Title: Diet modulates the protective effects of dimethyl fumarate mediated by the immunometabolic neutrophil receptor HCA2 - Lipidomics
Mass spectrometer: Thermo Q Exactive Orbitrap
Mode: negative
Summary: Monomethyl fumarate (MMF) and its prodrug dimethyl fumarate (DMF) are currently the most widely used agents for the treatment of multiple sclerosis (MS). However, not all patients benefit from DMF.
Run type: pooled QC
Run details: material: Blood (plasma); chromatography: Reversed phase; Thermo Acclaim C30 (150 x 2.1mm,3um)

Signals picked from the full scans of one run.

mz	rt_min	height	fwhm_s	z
403.270	1.61	1.6e5	8	-
309.040	1.63	2.9e5	10	-
687.071	1.63	2.0e5	13	-
671.102	1.63	1.6e5	18	-
1032.075	1.63	1.3e5	16	1
256.015	1.63	7.2e4	28	-
438.213	1.67	2.2e5	10	-
431.220	1.67	2.1e5	10	-
658.068	1.67	1.9e5	32	-
1047.033	1.67	1.8e5	9	-
309.170	1.67	1.7e5	10	-
696.018	1.67	1.2e5	21	-
395.243	1.71	4.2e5	10	1
293.176	1.71	3.8e5	14	1
313.238	1.71	2.9e5	22	-
311.222	1.71	2.0e5	24	-
1016.106	1.71	9.0e4	15	-
420.218	1.74	2.4e5	12	-
257.176	1.74	1.6e5	12	-
301.008	1.74	1.3e5	26	-
391.285	1.74	8.7e4	13	-
269.176	1.74	6.6e4	17	-
674.006	1.74	5.0e4	28	-
680.049	1.76	1.8e5	27	-
349.238	1.76	1.7e5	12	1
491.338	1.76	1.3e5	13	-
263.165	1.76	1.3e5	14	-
348.233	1.76	8.2e4	9	-
424.247	1.78	4.1e5	11	1
1063.004	1.78	7.9e4	20	-
449.327	1.78	7.7e4	15	-
583.255	1.81	1.4e5	18	1
281.175	1.81	1.2e5	11	-
396.215	1.81	7.7e4	10	-
1084.987	1.81	6.4e4	8	-
739.988	1.81	6.3e4	18	-
1025.053	1.83	8.2e4	18	1
485.327	1.83	4.6e4	18	-
688.997	1.89	1.4e5	46	1
343.062	1.89	7.6e4	9	-
724.014	1.89	6.0e4	27	-
733.971	1.89	5.2e4	19	-
1090.997	1.89	4.6e4	13	-
271.191	1.89	4.6e4	11	-
283.191	1.92	2.5e5	12	1
403.065	1.92	1.4e5	12	-
295.191	1.92	1.3e5	13	-
344.016	1.92	7.7e4	16	-
375.254	1.92	7.1e4	10	-
1077.962	1.92	6.1e4	19	-
655.443	1.92	5.6e4	21	-
656.446	1.92	4.5e4	12	-
315.136	1.96	6.1e4	9	-
697.023	1.96	3.7e4	24	-
305.031	1.96	3.6e4	12	-
277.180	1.98	1.3e5	10	-
457.332	1.98	9.1e4	13	-
350.125	1.98	7.8e4	11	-
377.161	1.98	5.5e4	7	-
329.039	1.98	5.2e4	27	-
297.153	2.01	6.6e5	11	1
387.035	2.01	4.4e4	10	-
377.269	2.03	3.5e5	13	1
521.045	2.03	5.9e4	10	-
321.207	2.03	5.0e4	18	-
485.069	2.08	3.1e5	14	1
710.979	2.10	2.0e5	38	1
778.966	2.10	5.8e4	26	-
1055.983	2.10	4.2e4	9	-
389.269	2.13	5.0e4	8	-
1365.974	2.13	3.8e4	9	-
610.315	2.15	1.2e5	11	1
550.294	2.15	6.6e4	10	-
772.953	2.15	5.9e4	34	-
483.311	2.18	1.0e5	10	-
526.294	2.21	4.5e5	10	1
315.254	2.21	2.4e5	13	-
326.187	2.21	1.3e5	19	-
536.299	2.21	1.2e5	22	-
285.207	2.21	7.1e4	20	-
501.300	2.21	5.1e4	10	-
643.289	2.24	1.0e5	10	-
502.272	2.24	6.3e4	13	-
761.506	2.26	8.2e4	14	-
311.222	2.31	2.1e5	10	1
630.303	2.31	1.2e5	13	-
277.217	2.31	1.0e5	10	-
580.286	2.34	3.3e5	10	1
648.274	2.34	1.5e5	8	-
295.227	2.34	1.2e5	8	-
474.262	2.34	1.1e5	11	-
811.296	2.34	1.1e5	8	-
687.276	2.34	9.5e4	8	-
339.199	2.34	8.7e4	11	-
353.200	2.37	8.3e5	12	-
680.318	2.41	5.7e5	9	-
429.300	2.41	4.3e5	7	-
606.302	2.41	3.5e5	11	-
327.232	2.46	6.3e5	13	-
328.236	2.46	2.9e5	8	-
1694.977	2.55	6.9e5	15	-
1219.635	2.71	8.3e5	13	1
571.288	2.82	4.0e5	9	-
621.304	2.85	7.4e5	16	1
315.041	2.89	4.8e5	16	-
1135.691	2.89	2.3e5	9	-
1153.664	2.92	7.8e5	10	-
401.086	2.92	7.8e5	10	-
305.248	2.92	7.6e5	23	-
658.333	2.92	7.3e5	12	-
597.303	2.92	5.6e5	12	-
337.205	2.92	4.7e5	10	-
1178.665	2.92	4.4e5	9	-
1177.663	2.92	3.6e5	14	-
329.248	2.92	3.0e5	12	-
682.333	2.92	2.5e5	12	-
341.999	2.92	1.7e5	9	-
839.327	2.97	4.9e5	10	-
293.175	2.97	1.6e5	14	-
1171.637	3.02	8.1e5	21	-
1223.664	3.29	7.2e5	14	-
702.320	3.39	7.6e5	14	-
2014.226	3.39	5.0e5	11	1
585.359	3.39	3.9e5	8	-
2059.251	3.39	3.3e5	11	-
378.241	3.39	3.2e5	22	-
504.309	3.39	2.3e5	25	-
653.405	3.49	5.8e5	8	1
1926.167	3.49	5.4e5	14	1
1882.143	3.49	5.4e5	14	1
524.335	3.49	4.3e5	14	-
464.313	3.49	3.4e5	11	-
1972.201	3.49	2.6e5	11	-
660.349	3.49	2.2e5	11	-
307.263	3.49	1.7e5	17	-
701.426	3.49	1.5e5	11	-
496.304	3.49	1.2e5	8	-
728.337	3.49	1.0e5	11	-
1794.092	3.53	7.1e5	19	1
1750.068	3.53	6.7e5	17	1
1838.119	3.53	6.5e5	17	1
565.333	3.53	1.0e5	17	-
1706.043	3.58	5.4e5	17	1
662.325	3.58	9.9e4	11	-
676.161	3.58	9.8e4	19	-
676.305	3.58	8.3e4	17	-
505.313	3.58	4.9e4	11	-
436.282	3.62	6.3e5	11	1
1662.017	3.62	5.2e5	17	1
1617.990	3.62	3.6e5	20	1
622.333	3.62	3.5e5	14	1
1573.964	3.62	3.0e5	20	1
690.321	3.62	1.8e5	17	-
269.248	3.62	1.7e5	14	-
344.997	3.62	1.6e5	25	-
758.308	3.62	1.2e5	14	-
463.290	3.62	6.9e4	17	-
1229.329	3.67	5.7e5	19	1
1529.936	3.67	2.7e5	14	1
674.218	3.67	2.1e5	21	1
494.288	3.67	1.8e5	12	-
674.184	3.67	1.7e5	21	1
658.172	3.67	1.3e5	21	-
600.166	3.67	7.7e4	14	-
541.166	3.67	4.4e4	11	-
602.162	3.72	8.3e5	21	1
682.149	3.72	4.3e5	16	1
750.136	3.72	4.0e5	16	1
520.340	3.72	3.4e5	13	-
1485.910	3.72	1.6e5	14	1
568.176	3.72	1.3e5	14	-
818.125	3.72	1.2e5	21	-
636.143	3.72	1.1e5	14	-
438.298	3.72	9.3e4	11	-
886.112	3.72	8.9e4	12	-
624.143	3.72	8.1e4	18	-
586.166	3.72	7.8e4	17	-
650.139	3.72	7.6e4	14	-
981.146	3.72	6.9e4	12	-
547.956	3.72	6.4e4	19	-
732.131	3.72	5.8e4	12	-
580.361	3.77	4.4e5	16	-
462.299	3.77	2.2e5	13	-
466.294	3.77	1.4e5	14	-
271.227	3.77	9.2e4	16	-
485.068	3.81	5.8e5	10	-
696.451	3.81	3.1e5	8	-
680.057	3.81	2.1e5	10	-
325.184	3.81	1.3e5	29	-
489.306	3.81	1.1e5	15	-
295.264	3.81	1.1e5	12	-
585.158	3.81	9.0e4	21	-
705.339	3.85	5.9e5	25	-
1137.525	3.85	3.8e5	14	1
424.285	3.85	2.7e5	7	-
535.400	3.85	2.7e5	12	1
908.299	3.85	2.4e5	9	1
618.377	3.85	2.0e5	12	1
558.355	3.85	1.9e5	12	-
694.429	3.85	1.7e5	9	-
